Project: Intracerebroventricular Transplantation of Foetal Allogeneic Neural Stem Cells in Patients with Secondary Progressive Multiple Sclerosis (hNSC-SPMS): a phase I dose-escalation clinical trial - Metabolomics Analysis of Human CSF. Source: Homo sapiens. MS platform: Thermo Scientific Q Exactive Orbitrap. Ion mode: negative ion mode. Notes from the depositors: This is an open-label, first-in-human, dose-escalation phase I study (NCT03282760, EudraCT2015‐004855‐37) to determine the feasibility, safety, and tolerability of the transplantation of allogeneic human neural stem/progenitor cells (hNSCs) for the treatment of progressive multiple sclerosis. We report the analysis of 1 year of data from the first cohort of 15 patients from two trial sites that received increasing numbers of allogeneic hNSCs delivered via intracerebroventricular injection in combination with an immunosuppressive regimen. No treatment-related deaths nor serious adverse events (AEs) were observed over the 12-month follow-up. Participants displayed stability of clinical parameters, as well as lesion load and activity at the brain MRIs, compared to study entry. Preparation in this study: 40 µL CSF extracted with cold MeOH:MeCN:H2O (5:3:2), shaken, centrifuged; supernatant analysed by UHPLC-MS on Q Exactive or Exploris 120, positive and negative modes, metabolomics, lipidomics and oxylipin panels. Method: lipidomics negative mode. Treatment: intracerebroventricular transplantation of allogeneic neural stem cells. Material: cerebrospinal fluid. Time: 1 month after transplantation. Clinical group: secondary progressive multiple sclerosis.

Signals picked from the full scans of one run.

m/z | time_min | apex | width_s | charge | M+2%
395.3897 | 3.52 | 2.5e4 | 3 | - | -
380.0056 | 3.52 | 8.8e3 | 4 | - | -
582.1051 | 3.52 | 8.8e3 | 7 | - | -
267.1356 | 3.53 | 1.0e4 | 11 | - | -
302.1483 | 3.53 | 9.6e3 | 3 | - | -
229.1445 | 3.53 | 9.0e3 | 10 | - | -
403.0003 | 3.53 | 8.9e3 | 4 | - | -
377.9674 | 3.53 | 8.5e3 | 7 | - | -
205.9614 | 3.54 | 2.2e4 | 31 | - | -
160.0971 | 3.54 | 1.2e4 | 17 | - | -
316.9793 | 3.54 | 9.8e3 | 7 | - | -
189.9838 | 3.54 | 1.8e4 | 27 | - | -
279.0397 | 3.54 | 1.1e4 | 24 | - | -
142.0499 | 3.54 | 9.5e3 | 4 | - | -
330.2918 | 3.54 | 9.3e3 | 4 | - | -
169.0862 | 3.55 | 1.2e4 | 60 | - | -
221.0489 | 3.55 | 9.3e3 | 10 | - | -
281.1512 | 3.55 | 9.3e3 | 3 | - | -
413.2227 | 3.55 | 8.7e3 | 4 | - | -
365.2673 | 3.55 | 2.0e4 | 46 | - | -
200.1288 | 3.55 | 1.5e4 | 41 | - | -
199.0583 | 3.55 | 9.2e3 | 5 | - | -
365.1647 | 3.55 | 8.6e3 | 2 | - | -
188.0923 | 3.55 | 7.1e3 | 3 | - | -
198.0767 | 3.56 | 1.6e4 | 62 | - | -
171.0142 | 3.56 | 1.3e4 | 25 | - | -
162.9646 | 3.56 | 1.1e4 | 15 | - | -
146.0813 | 3.56 | 1.1e4 | 48 | - | -
192.8559 | 3.57 | 1.1e4 | 14 | - | -
259.1218 | 3.57 | 9.1e3 | 6 | - | -
548.4250 | 3.58 | 1.4e4 | 77 | - | -
286.2030 | 3.58 | 7.2e3 | 2 | - | -
723.5210 | 3.58 | 7.5e3 | 3 | - | -
431.0333 | 3.59 | 8.5e3 | 4 | - | -
184.1337 | 3.59 | 7.7e3 | 5 | - | -
174.0013 | 3.60 | 2.5e4 | 68 | - | -
148.0507 | 3.60 | 9.5e3 | 7 | - | -
131.0702 | 3.61 | 1.0e4 | 7 | - | -
181.9522 | 3.61 | 9.4e3 | 10 | - | -
253.0756 | 3.61 | 8.8e3 | 4 | - | -
243.1352 | 3.61 | 8.8e3 | 12 | - | -
192.0773 | 3.61 | 8.7e3 | 11 | - | -
240.1607 | 3.61 | 8.4e3 | 11 | - | -
270.2160 | 3.61 | 7.7e3 | 5 | - | -
395.0693 | 3.62 | 8.8e3 | 6 | - | -
567.0066 | 3.63 | 1.1e4 | 31 | - | -
619.4841 | 3.63 | 1.1e4 | 9 | - | -
501.0881 | 3.63 | 8.7e3 | 6 | - | -
330.9840 | 3.63 | 7.7e3 | 3 | - | -
261.1458 | 3.64 | 1.8e4 | 73 | - | -
187.1082 | 3.64 | 1.1e4 | 35 | - | -
271.2284 | 3.64 | 1.0e4 | 32 | - | -
307.1949 | 3.64 | 8.8e3 | 5 | - | -
347.9741 | 3.64 | 8.2e3 | 3 | - | -
473.2187 | 3.65 | 1.2e4 | 11 | - | -
618.4856 | 3.65 | 3.1e4 | 13 | - | -
779.5178 | 3.65 | 1.1e4 | 11 | - | -
215.0926 | 3.65 | 9.8e3 | 10 | - | -
159.1018 | 3.65 | 9.6e3 | 13 | - | -
229.1443 | 3.65 | 9.3e3 | 28 | - | -
251.1403 | 3.65 | 8.8e3 | 4 | - | -
339.3271 | 3.66 | 8.4e3 | 8 | - | -
655.5529 | 3.67 | 2.6e4 | 5 | 1 | -
755.5281 | 3.67 | 1.1e4 | 7 | - | -
284.1703 | 3.67 | 9.5e3 | 2 | - | -
441.2537 | 3.67 | 9.3e3 | 8 | - | -
723.5648 | 3.67 | 8.7e3 | 4 | - | -
779.5723 | 3.68 | 1.2e4 | 9 | - | -
782.5472 | 3.68 | 1.8e4 | 13 | - | -
703.5439 | 3.68 | 1.2e4 | 13 | - | -
357.0144 | 3.68 | 8.8e3 | 4 | - | -
142.0863 | 3.68 | 8.3e3 | 15 | - | -
617.4830 | 3.69 | 5.1e4 | 16 | - | -
357.1416 | 3.69 | 8.0e3 | 3 | - | -
702.5444 | 3.71 | 3.6e4 | 16 | - | -
605.4471 | 3.71 | 1.7e4 | 10 | 1 | -
535.4053 | 3.71 | 1.4e4 | 10 | - | -
273.9790 | 3.71 | 9.1e3 | 8 | - | -
647.1291 | 3.71 | 8.9e3 | 3 | - | -
212.9476 | 3.71 | 8.3e3 | 2 | - | -
683.5840 | 3.71 | 2.2e4 | 5 | - | -
254.9488 | 3.71 | 8.7e3 | 4 | - | -
188.0824 | 3.72 | 8.0e3 | 4 | - | -
701.5419 | 3.73 | 6.0e4 | 15 | - | -
673.5638 | 3.73 | 1.3e4 | 12 | - | -
783.5486 | 3.73 | 9.9e3 | 12 | - | -
479.2557 | 3.73 | 9.2e3 | 6 | - | -
704.5692 | 3.73 | 7.2e4 | 16 | - | -
684.5860 | 3.73 | 1.2e4 | 5 | - | -
596.1022 | 3.73 | 9.1e3 | 3 | - | -
145.0860 | 3.73 | 8.5e3 | 12 | - | -
307.1949 | 3.73 | 8.4e3 | 3 | - | -
646.1316 | 3.74 | 9.4e3 | 10 | - | -
167.0193 | 3.74 | 8.4e3 | 7 | - | -
201.1128 | 3.74 | 7.1e3 | 5 | - | -
687.5795 | 3.75 | 6.5e4 | 18 | - | -
679.5483 | 3.75 | 4.1e4 | 14 | - | -
142.0499 | 3.75 | 8.3e3 | 7 | - | -
705.5723 | 3.76 | 3.6e4 | 16 | - | -
468.2896 | 3.76 | 1.0e4 | 8 | - | -
204.1237 | 3.76 | 1.0e4 | 4 | - | -
220.1091 | 3.76 | 8.2e3 | 6 | - | -
131.0702 | 3.76 | 1.0e4 | 37 | - | -
242.1399 | 3.76 | 1.0e4 | 10 | - | -
473.2186 | 3.76 | 8.5e3 | 3 | - | -
761.5614 | 3.77 | 8.0e4 | 15 | 1 | 23
674.5683 | 3.77 | 1.2e4 | 9 | - | -
139.0502 | 3.77 | 8.0e3 | 5 | - | -
723.5651 | 3.77 | 7.6e3 | 6 | - | -
677.5507 | 3.78 | 1.0e5 | 14 | 1 | -
688.5807 | 3.78 | 4.3e4 | 16 | 1 | -
680.5509 | 3.78 | 1.9e4 | 17 | - | -
845.6375 | 3.78 | 1.4e4 | 17 | - | -
706.5723 | 3.78 | 1.3e4 | 17 | - | -
764.5357 | 3.78 | 1.0e4 | 12 | - | -
226.1083 | 3.78 | 8.9e3 | 11 | - | -
239.1588 | 3.78 | 7.8e3 | 2 | - | -
176.9596 | 3.79 | 8.3e3 | 4 | - | -
357.0143 | 3.79 | 8.0e3 | 6 | - | -
196.1086 | 3.79 | 1.0e4 | 5 | - | -
194.1181 | 3.80 | 6.8e3 | 3 | - | -
846.6401 | 3.81 | 1.1e4 | 10 | - | -
188.9712 | 3.81 | 1.0e4 | 8 | - | -
189.1126 | 3.81 | 7.8e3 | 4 | - | -
788.6740 | 3.82 | 1.3e4 | 17 | - | -
156.9801 | 3.82 | 1.1e4 | 10 | - | -
306.2008 | 3.82 | 1.0e4 | 8 | - | -
716.6137 | 3.83 | 5.6e4 | 18 | - | -
191.8575 | 3.83 | 8.5e3 | 8 | - | -
823.6471 | 3.83 | 7.3e3 | 3 | - | -
214.1083 | 3.83 | 7.3e3 | 2 | - | -
302.1977 | 3.85 | 8.2e3 | 5 | - | -
717.6151 | 3.85 | 2.1e4 | 16 | - | -
418.1960 | 3.85 | 1.0e4 | 16 | - | -
357.1416 | 3.85 | 9.0e3 | 8 | - | -
848.6677 | 3.86 | 1.9e4 | 18 | - | -
282.2523 | 3.86 | 9.0e3 | 3 | - | -
219.1137 | 3.86 | 8.1e3 | 3 | - | -
180.0772 | 3.86 | 8.0e3 | 4 | - | -
473.2186 | 3.86 | 7.9e3 | 4 | - | -
233.1546 | 3.86 | 7.3e3 | 6 | - | -
202.1444 | 3.86 | 7.1e3 | 5 | - | -
441.2534 | 3.86 | 6.9e3 | 3 | - | -
821.6480 | 3.87 | 1.4e4 | 19 | 1 | -
551.0332 | 3.87 | 1.3e4 | 27 | - | -
691.5664 | 3.87 | 9.0e3 | 10 | - | -
511.3596 | 3.87 | 8.2e3 | 5 | - | -
327.1927 | 3.87 | 7.6e3 | 10 | - | -
229.9297 | 3.87 | 7.4e3 | 3 | - | -
243.1796 | 3.87 | 7.0e3 | 5 | - | -
204.1237 | 3.87 | 1.1e4 | 5 | - | -
221.0488 | 3.87 | 9.6e3 | 10 | - | -
148.0506 | 3.87 | 8.6e3 | 5 | - | -
279.1718 | 3.87 | 8.5e3 | 5 | - | -
222.9885 | 3.89 | 1.3e4 | 30 | - | -
205.1593 | 3.89 | 1.0e4 | 22 | - | -
253.1559 | 3.89 | 9.7e3 | 7 | - | -
171.0656 | 3.89 | 8.9e3 | 28 | - | -
145.0860 | 3.89 | 8.8e3 | 11 | - | -
215.0925 | 3.90 | 1.0e4 | 10 | - | -
497.1679 | 3.90 | 8.6e3 | 4 | - | -
243.9531 | 3.90 | 7.3e3 | 3 | - | -
205.1089 | 3.90 | 6.5e3 | 3 | - | -
200.1733 | 3.90 | 6.4e3 | 4 | - | -
272.1508 | 3.90 | 9.8e3 | 13 | - | -
175.0968 | 3.90 | 7.4e3 | 4 | - | -
773.6348 | 3.91 | 2.2e4 | 18 | - | -
849.6694 | 3.91 | 1.3e4 | 11 | - | -
279.1638 | 3.91 | 9.7e3 | 9 | - | -
175.0869 | 3.91 | 8.3e3 | 4 | - | -
554.3467 | 3.91 | 8.2e3 | 6 | - | -
520.3926 | 3.91 | 8.2e3 | 4 | - | -
172.9934 | 3.91 | 7.4e3 | 4 | - | -
786.6740 | 3.92 | 8.8e4 | 18 | 1 | -
144.0656 | 3.92 | 3.2e4 | 87 | - | -
188.0099 | 3.92 | 9.7e3 | 4 | - | -
214.1083 | 3.92 | 9.4e3 | 3 | - | -
135.0552 | 3.92 | 8.4e3 | 14 | - | -
265.1559 | 3.92 | 8.2e3 | 4 | - | -
192.8558 | 3.92 | 8.1e3 | 11 | - | -
302.1977 | 3.92 | 7.5e3 | 3 | - | -
905.6591 | 3.93 | 1.5e4 | 6 | 1 | -
187.1333 | 3.93 | 8.5e3 | 4 | - | -
142.0499 | 3.93 | 7.9e3 | 6 | - | -
823.6482 | 3.93 | 7.7e3 | 3 | - | -
147.0553 | 3.93 | 6.8e3 | 3 | - | -
929.7680 | 3.93 | 1.0e4 | 7 | - | -
1016.8547 | 3.93 | 9.7e3 | 9 | - | -
201.1127 | 3.93 | 8.9e3 | 4 | - | -
387.0977 | 3.94 | 1.1e4 | 3 | - | -
649.0106 | 3.94 | 9.0e3 | 4 | - | -
251.1403 | 3.94 | 7.9e3 | 2 | - | -
859.7082 | 3.95 | 2.3e4 | 22 | - | -
774.6374 | 3.95 | 1.5e4 | 22 | - | -
220.1091 | 3.95 | 7.8e3 | 4 | - | -
212.9273 | 3.95 | 6.8e3 | 3 | - | -
159.0767 | 3.96 | 1.7e4 | 77 | - | -
292.0257 | 3.96 | 9.0e3 | 5 | - | -
357.1417 | 3.96 | 8.8e3 | 2 | - | -
240.1240 | 3.96 | 7.8e3 | 6 | - | -
